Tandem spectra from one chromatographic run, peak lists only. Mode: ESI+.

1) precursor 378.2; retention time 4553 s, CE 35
361.3=55
360.2=100
343.1=40
337.2=7
311.2=10
303.0=15
291.3=7
290.3=32
259.3=19
247.7=43
235.1=14
215.7=11
205.0=7
193.2=53
189.0=18
183.1=18
156.0=7
155.0=11
138.8=11
136.8=23
113.0=11

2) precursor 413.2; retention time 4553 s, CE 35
395.3=100
372.3=12
367.1=35
341.1=18
340.0=20
327.2=14
325.3=29
321.2=10
311.2=15
299.2=38
297.1=29
283.4=29
282.3=11
277.3=11
272.0=19
271.0=29
269.2=21
268.3=15
265.3=17
257.0=12
242.9=31
241.2=14

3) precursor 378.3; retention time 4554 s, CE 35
371.2=7
361.2=55
360.2=100
343.0=12
337.1=9
323.6=10
322.3=15
290.4=15
289.0=18
267.1=8
241.2=20
225.9=11
224.1=8
206.9=11
201.1=13
196.9=17
196.0=14
185.1=8
169.2=9
146.9=16
145.1=30
140.9=15

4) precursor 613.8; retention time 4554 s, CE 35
595.6=80
564.9=100
507.5=13
358.3=48

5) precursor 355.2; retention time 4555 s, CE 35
337.2=100
313.8=38
297.4=4
295.2=5
293.5=5
273.3=7
271.3=5
269.0=5
256.6=7
255.4=4
241.2=6
224.9=2
198.9=3
197.1=2
179.2=4
157.0=4
142.8=4
138.8=5
120.9=4

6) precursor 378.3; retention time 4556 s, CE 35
361.0=78
360.1=100
359.5=10
357.2=14
343.1=17
325.5=10
324.6=22
293.4=26
289.0=22
258.2=15
242.9=9
237.2=18
218.6=9
216.7=12
189.3=13
167.1=21
157.0=8
146.9=16
141.0=16
139.1=9
136.9=14
120.8=11

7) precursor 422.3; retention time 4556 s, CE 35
413.7=14
405.0=100
404.0=35
387.0=18
385.9=14
373.1=39
370.9=13
359.2=12
357.4=16
355.3=54
337.7=18
337.0=25
319.0=18
297.3=12
273.3=13
265.2=22
243.3=25
223.3=21
157.0=21
153.1=20
145.2=18
143.0=13

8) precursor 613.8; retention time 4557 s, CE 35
596.8=64
595.1=30
560.8=59
557.5=73
550.5=30
542.3=51
483.5=87
394.2=100
355.2=21
342.2=90
326.3=31
309.3=29
297.2=68
236.5=36
223.4=19

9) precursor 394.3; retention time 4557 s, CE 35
377.4=100
376.3=56
373.0=16
363.0=17
359.2=9
358.5=10
348.1=56
341.3=14
339.4=7
338.3=5
323.4=16
321.2=23
310.3=9
297.1=10
251.4=19
240.8=6
231.2=14
215.1=15
191.4=8
185.3=6
145.0=7
124.9=9

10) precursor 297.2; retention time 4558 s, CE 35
297.4=13
279.2=100
239.3=13
237.3=10
225.3=25
203.3=19
197.3=4
193.1=15
182.9=9
173.3=15
166.3=11
155.0=9
95.1=16

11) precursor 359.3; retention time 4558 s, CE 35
343.0=15
342.2=100
329.1=13
325.1=20
311.3=27
289.3=15
283.1=35
275.2=89
252.3=32
239.0=23
235.4=19
227.3=17
223.2=30
218.8=18
210.9=13
209.2=22
197.1=18
195.1=27
179.0=16
164.8=13
149.1=18
131.1=15

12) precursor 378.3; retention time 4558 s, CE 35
361.0=100
360.1=71
359.1=9
343.2=51
297.2=19
288.9=20
285.4=8
278.3=17
277.4=15
267.0=15
265.4=8
227.3=30
225.2=16
210.1=21
185.2=11
175.3=21
167.0=22
161.1=9
157.1=8
155.3=15
144.8=20
119.1=17

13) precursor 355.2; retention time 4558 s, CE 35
339.3=100
321.4=6
315.9=6
312.0=3
311.1=5
263.3=4
245.2=3
243.1=2
231.2=4
177.4=2
111.0=2

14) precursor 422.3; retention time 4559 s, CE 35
405.4=26
404.6=100
394.2=35
386.8=19
381.1=12
355.3=42
337.3=85
297.3=10
293.7=10
283.2=29
277.3=12
273.5=14
265.3=31
257.3=17
251.3=21
223.0=10
211.4=11
209.1=13
207.3=12
199.0=11
195.0=18
155.1=17

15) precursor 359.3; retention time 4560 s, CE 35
343.2=10
342.3=100
330.2=11
325.2=11
324.2=16
310.9=32
276.2=18
275.2=42
257.4=15
253.8=28
251.3=44
229.1=29
217.1=14
211.3=25
191.2=48
183.2=13
165.0=31
141.0=16
137.0=12
127.2=10
121.1=28
113.1=14

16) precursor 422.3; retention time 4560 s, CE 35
405.1=100
391.5=8
387.3=32
381.3=16
377.0=25
369.2=52
355.0=54
341.4=13
337.2=50
322.4=10
295.3=36
283.5=9
264.9=43
253.0=9
241.1=33
227.2=20
205.9=8
193.1=15
171.0=45
145.1=23
143.1=36

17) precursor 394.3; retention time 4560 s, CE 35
377.4=37
307.7=100
271.2=61
186.3=72

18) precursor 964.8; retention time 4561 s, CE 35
961.8=30
946.3=80
928.7=74
918.1=51
881.8=16
868.3=17
858.4=100
667.6=82
651.7=37
616.6=30
586.0=48
448.3=51
437.4=24
424.9=64

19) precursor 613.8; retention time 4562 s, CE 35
595.2=39
572.5=89
483.1=42
479.4=82
441.4=50
287.5=100
283.2=36
207.1=54

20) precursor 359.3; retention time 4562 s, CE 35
343.1=31
342.2=100
341.1=6
325.0=21
324.3=8
311.1=17
293.3=22
275.3=17
270.6=6
265.5=15
257.2=11
253.3=6
252.3=13
251.0=8
241.2=10
236.9=12
235.1=6
223.1=11
217.1=12
193.0=7
179.2=10
133.1=10

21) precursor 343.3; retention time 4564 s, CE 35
325.3=100
269.3=2

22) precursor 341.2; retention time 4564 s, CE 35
341.2=3
323.3=100
247.2=3
135.2=2

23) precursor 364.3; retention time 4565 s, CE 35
347.4=7
346.0=100
342.0=39
339.0=12
334.4=5
328.7=20
319.1=9
300.7=11
293.5=8
277.3=28
237.0=7
195.5=10
175.1=10
169.0=6
165.0=25
161.2=6
156.7=7
150.9=13
147.3=7
141.1=6
135.2=6
115.0=26

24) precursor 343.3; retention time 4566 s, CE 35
325.3=100
307.3=6
171.1=2

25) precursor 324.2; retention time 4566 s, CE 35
268.2=100
212.2=3

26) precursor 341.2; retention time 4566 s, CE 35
323.3=100
287.3=2
247.1=5
217.0=4
203.2=2
173.0=2
159.1=3

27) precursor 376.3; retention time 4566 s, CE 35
359.1=87
358.2=36
344.7=10
341.1=100
340.0=13
331.1=10
329.8=20
327.2=57
325.0=14
319.2=6
305.2=12
290.9=15
288.1=9
284.7=6
277.2=9
276.0=8
269.4=13
200.1=10
191.0=15
169.2=12
152.8=7
144.8=8

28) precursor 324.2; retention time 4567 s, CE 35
268.2=100

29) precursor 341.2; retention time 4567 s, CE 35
324.3=4
323.3=100
305.3=4
283.1=3
247.3=2

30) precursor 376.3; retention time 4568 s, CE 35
359.1=47
357.8=29
341.4=85
327.4=45
309.2=88
301.3=15
298.8=100
255.0=24
208.8=40
193.3=31
168.7=30

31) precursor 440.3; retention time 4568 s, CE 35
423.4=48
422.3=40
421.5=35
416.8=20
405.2=100
399.2=96
397.5=52
394.2=28
369.9=31
367.3=9
353.3=15
346.3=54
335.3=28
300.0=10
279.2=11
239.4=20
226.8=71
202.3=29
193.3=39
187.2=17
177.1=17
167.0=18

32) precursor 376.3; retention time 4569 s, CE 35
367.3=9
359.3=34
358.4=100
344.0=23
341.4=45
318.0=8
313.4=24
291.3=14
277.4=18
269.5=25
263.0=11
260.8=16
219.2=47
207.2=22
194.9=65
171.1=8
169.2=7
128.9=24
112.6=15

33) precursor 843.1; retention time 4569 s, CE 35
555.6=93
313.4=100

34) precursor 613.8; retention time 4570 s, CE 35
596.5=57
595.5=91
576.9=100
575.2=69
553.7=23
490.3=43
397.0=47
396.2=32
371.3=18
331.2=67
235.1=29

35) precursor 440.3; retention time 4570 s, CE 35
422.4=100
413.3=28
408.9=7
406.2=12
404.8=24
402.3=26
399.1=49
394.1=9
370.6=9
368.1=14
340.2=22
321.4=7
277.3=21
274.3=34
267.6=15
234.1=17
232.2=11
177.2=75
112.8=21

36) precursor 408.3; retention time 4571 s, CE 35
390.5=100
367.2=10
359.3=5
355.3=7
345.5=3
341.3=4
337.6=4
336.9=18
328.2=13
309.5=17
297.0=16
259.4=10
241.0=3
221.4=29
199.2=17

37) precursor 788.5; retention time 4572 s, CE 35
771.2=100
734.3=16
352.9=28
316.6=5
313.2=17
295.0=18

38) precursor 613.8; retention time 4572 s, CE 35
613.6=13
596.3=33
595.5=100
578.0=14
577.2=26
568.0=10
566.8=18
535.3=27
516.3=28
449.6=10
399.4=13
397.5=25
387.7=21
373.2=10
361.2=42
351.4=21
345.3=11
237.2=9

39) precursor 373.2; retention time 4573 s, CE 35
366.9=6
364.4=6
356.1=25
355.3=100
344.3=4
337.6=13
329.1=3
319.4=5
317.1=5
310.9=3
281.4=16
279.4=32
271.3=19
269.3=5
265.3=9
261.2=4
257.1=18
255.2=3
239.5=11
227.3=4
221.2=4
173.0=3

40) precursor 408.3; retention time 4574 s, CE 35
392.8=11
391.5=17
390.6=75
379.1=24
373.2=51
358.9=100
355.3=78
287.6=37
285.3=31
279.0=11
193.2=17

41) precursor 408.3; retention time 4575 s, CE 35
355.2=93
341.2=46
297.3=26
285.2=100
265.4=34
199.1=67
163.0=26
133.2=47

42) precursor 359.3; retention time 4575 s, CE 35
342.3=5
341.3=100
317.7=2
265.3=9
251.4=6
247.4=2

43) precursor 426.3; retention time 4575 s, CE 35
417.3=6
409.1=39
408.4=72
407.7=100
398.9=7
397.8=10
394.9=16
386.8=11
385.2=6
372.4=8
370.4=8
368.4=6
354.2=11
352.0=10
338.0=18
310.1=7
306.8=7
280.2=9
271.2=10
260.7=6
251.3=8
235.3=14

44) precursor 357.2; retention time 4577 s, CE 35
341.3=100
324.4=4
315.4=7
311.3=3
295.5=6
291.3=6
265.4=11
251.2=17
201.2=2
187.1=3
173.2=2
109.1=3

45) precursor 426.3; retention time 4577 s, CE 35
409.3=56
408.0=100
373.0=21
363.4=27
359.2=21
353.5=27
328.3=32
326.2=18
281.1=19
256.8=24
254.2=45
243.4=39
241.3=47
173.0=67
147.1=21
140.8=49

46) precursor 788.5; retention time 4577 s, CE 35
779.2=3
771.1=100
769.6=5
742.1=13
729.0=4
702.3=12
683.2=9
445.0=8
411.3=7
400.7=4
397.2=7
313.1=3
223.8=3

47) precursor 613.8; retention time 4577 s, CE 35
595.6=20
593.5=44
403.0=43
402.1=15
385.4=16
287.5=24
284.6=100

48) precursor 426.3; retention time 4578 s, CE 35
408.3=100
407.6=28
396.9=22
391.2=30
385.3=13
384.4=26
382.3=22
380.7=18
373.3=35
359.2=16
345.7=49
339.6=55
337.3=29
324.3=21
306.5=15
291.1=25
285.2=18
281.4=45
231.1=19
229.5=14
224.3=23
199.0=15

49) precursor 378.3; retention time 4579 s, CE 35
361.3=40
360.1=100
347.2=4
342.9=12
337.3=10
336.6=17
333.2=13
316.6=8
296.1=5
290.4=8
277.1=6
276.2=5
271.1=11
253.3=15
216.8=39
215.7=12
187.2=9
165.2=7
155.1=11
153.1=7
133.0=11
130.9=6

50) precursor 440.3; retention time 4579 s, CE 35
422.3=100
409.4=4
405.3=13
395.2=10
380.5=18
369.9=5
354.7=11
353.0=6
351.9=12
310.4=9
282.2=4
279.4=16
276.0=3
221.5=13
200.2=5
195.4=4
141.1=10
135.1=4

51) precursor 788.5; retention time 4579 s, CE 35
780.4=100
771.4=52
752.5=17
354.3=24
267.2=18

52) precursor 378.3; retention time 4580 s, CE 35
361.1=40
360.5=100
347.4=11
343.2=44
334.0=9
331.9=18
324.8=18
301.4=13
289.1=47
279.2=12
276.7=20
253.2=24
246.4=46
227.3=34
221.3=32
162.9=11
158.8=25
154.9=9
145.2=32
125.1=17
120.7=11
119.2=9

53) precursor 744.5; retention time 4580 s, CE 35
727.1=100
489.4=30
235.7=24
228.8=34

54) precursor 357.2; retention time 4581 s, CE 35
339.3=100
322.1=3
321.4=3
315.6=7
303.3=3
296.5=4
283.0=5
265.4=2
263.2=4
245.5=4
231.2=2
210.0=3
185.0=3
166.9=4
109.1=4

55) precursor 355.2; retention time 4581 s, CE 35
338.2=3
337.3=100
336.7=5
331.5=3
327.3=4
313.8=31
255.1=3
225.1=4
189.3=3
175.1=3

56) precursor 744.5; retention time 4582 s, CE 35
727.2=100
675.9=17
621.2=39
383.3=13
353.0=7
323.2=11
313.3=14
255.1=12

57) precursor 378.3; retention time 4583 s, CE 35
360.4=100
358.8=16
351.4=11
343.1=24
315.1=14
311.5=9
297.3=18
288.9=14
256.1=6
250.2=9
226.7=9
224.6=25
216.9=21
211.1=13
177.1=8
155.2=14
153.1=24
145.0=5
143.1=8
136.9=16
123.2=6
119.2=7

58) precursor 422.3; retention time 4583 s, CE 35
404.3=100
373.1=13
357.2=50
354.7=23
353.1=37
337.4=59
265.1=78
223.1=27
213.3=32
201.0=26
198.6=11
163.1=25

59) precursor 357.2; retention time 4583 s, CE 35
339.3=100
323.4=2
321.4=10
316.0=4
308.1=6
263.6=10
245.3=6
225.3=3
201.0=5
169.2=3
132.9=2

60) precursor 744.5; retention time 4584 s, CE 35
735.5=13
727.3=100
726.4=16
602.4=15
595.3=8
492.1=14
466.1=6
418.4=7
411.2=4
369.8=3
315.2=8
309.0=9
299.4=3

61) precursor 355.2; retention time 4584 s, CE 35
337.3=100
336.2=3
327.1=3
314.1=30
313.4=8
300.9=3
297.1=2
295.2=2
261.3=4
247.2=4
243.2=3
227.1=3
224.5=2
219.2=3
199.1=3
171.1=2

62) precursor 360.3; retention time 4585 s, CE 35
343.3=49
342.3=100
341.4=17
329.1=11
324.9=17
324.3=21
311.0=19
293.3=15
275.2=58
270.7=10
269.1=13
265.2=23
257.1=13
252.1=28
250.9=12
247.4=10
235.1=28
220.9=10
214.4=11
209.0=13
193.0=21
151.0=23

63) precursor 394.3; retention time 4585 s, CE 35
377.2=34
376.4=100
372.8=18
350.2=28
341.3=10
337.7=10
323.6=7
250.5=9
249.0=16
247.5=16
243.0=9
157.2=27

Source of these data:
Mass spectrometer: LTQ-FT (Thermo Fisher Scientific)
Sample: blank or medium control
Data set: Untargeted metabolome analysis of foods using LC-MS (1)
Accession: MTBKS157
